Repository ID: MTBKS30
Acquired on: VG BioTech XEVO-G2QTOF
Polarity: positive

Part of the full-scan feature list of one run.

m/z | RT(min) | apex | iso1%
212.181 | 4.88 | 1.2e2 | -
107.083 | 4.88 | 5.1e1 | -
211.170 | 4.89 | 1.9e3 | 11
193.158 | 4.89 | 8.4e2 | 18
175.148 | 4.89 | 5.3e2 | -
95.086 | 4.89 | 1.9e2 | -
119.085 | 4.90 | 2.4e2 | -
572.269 | 5.19 | 1.9e2 | -
572.281 | 5.22 | 7.7e1 | -
591.300 | 5.25 | 2.5e2 | -
590.279 | 5.26 | 3.2e3 | -
283.169 | 5.26 | 8.8e2 | -
265.159 | 5.26 | 4.6e2 | 25
171.079 | 5.26 | 2.5e2 | -
592.274 | 5.26 | 2.2e2 | -
255.179 | 5.26 | 8.4e1 | -
122.027 | 5.27 | 1.6e3 | -
169.086 | 5.27 | 1.1e3 | -
273.184 | 5.27 | 1.0e2 | -
145.059 | 5.30 | 5.0e2 | -
795.359 | 5.31 | 2.3e3 | -
740.314 | 5.38 | 7.2e1 | -
265.155 | 5.39 | 1.2e2 | -
131.091 | 5.40 | 3.8e1 | -
157.101 | 5.42 | 1.6e2 | -
151.074 | 5.43 | 1.1e2 | -
159.116 | 5.43 | 1.1e2 | -
583.220 | 5.50 | 1.0e3 | 32
153.089 | 5.50 | 1.3e2 | -
125.059 | 5.50 | 1.1e2 | -
449.242 | 5.52 | 2.4e2 | -
450.237 | 5.52 | 1.4e2 | -
397.136 | 5.52 | 6.4e1 | -
169.086 | 5.53 | 1.6e3 | -
365.209 | 5.53 | 4.1e1 | -
485.255 | 5.55 | 3.9e2 | -
565.211 | 5.55 | 1.6e2 | -
141.089 | 5.55 | 3.6e1 | -
123.080 | 5.59 | 2.9e2 | -
469.241 | 5.73 | 7.0e1 | -
145.097 | 5.76 | 6.8e1 | -
416.228 | 5.76 | 4.1e1 | -
169.086 | 5.78 | 2.8e3 | -
107.084 | 5.78 | 1.1e2 | -
387.233 | 5.78 | 2.7e1 | -
567.227 | 5.79 | 2.8e3 | -
125.096 | 5.79 | 4.2e2 | -
569.229 | 5.79 | 3.6e2 | -
126.099 | 5.79 | 9.7e1 | -
549.238 | 5.79 | 6.5e1 | -
532.207 | 5.79 | 6.0e1 | -
551.228 | 5.79 | 3.7e1 | -
433.239 | 5.80 | 2.4e2 | 29
151.075 | 5.80 | 9.4e1 | -
155.086 | 5.80 | 2.2e1 | -
123.080 | 5.82 | 4.9e2 | -
170.090 | 5.82 | 2.9e2 | -
451.255 | 5.82 | 7.7e1 | -
183.118 | 5.83 | 4.7e1 | -
568.232 | 5.84 | 8.4e2 | -
531.204 | 5.84 | 3.1e2 | -
283.172 | 5.84 | 1.6e2 | -
549.211 | 5.84 | 1.5e2 | -
531.225 | 5.84 | 1.0e2 | -
382.140 | 5.84 | 3.9e1 | -
171.088 | 5.88 | 1.2e2 | -
171.079 | 5.88 | 6.3e1 | -
281.156 | 5.88 | 6.1e1 | -
175.108 | 5.88 | 5.4e1 | -
570.218 | 5.90 | 6.9e1 | -
123.082 | 6.04 | 1.2e2 | -
169.080 | 6.05 | 6.2e1 | -
169.085 | 6.22 | 1.8e2 | -
123.078 | 6.24 | 2.2e2 | -
125.099 | 6.24 | 9.7e1 | -
123.081 | 6.32 | 6.6e1 | -
123.081 | 6.72 | 1.1e2 | -
169.088 | 6.73 | 1.6e2 | -
424.293 | 6.73 | 1.3e2 | -
155.085 | 6.76 | 3.7e1 | -
449.232 | 6.80 | 2.0e2 | -
937.502 | 6.90 | 1.1e3 | -
938.518 | 6.90 | 6.6e2 | -
263.143 | 6.90 | 4.6e2 | -
302.186 | 6.90 | 4.0e2 | -
919.512 | 6.90 | 1.6e2 | -
287.145 | 6.90 | 1.2e2 | -
123.083 | 6.90 | 9.1e1 | -
189.091 | 6.90 | 5.2e1 | -
338.170 | 6.90 | 4.8e1 | -
973.529 | 6.91 | 1.7e4 | 66
469.259 | 6.91 | 1.2e4 | 32
283.169 | 6.91 | 7.8e3 | 19
169.086 | 6.91 | 5.7e3 | -
433.237 | 6.91 | 4.6e3 | 34
265.159 | 6.91 | 3.3e3 | -
451.247 | 6.91 | 2.4e3 | 38
415.226 | 6.91 | 1.6e3 | -
955.526 | 6.91 | 9.1e2 | -
281.151 | 6.91 | 6.1e2 | -
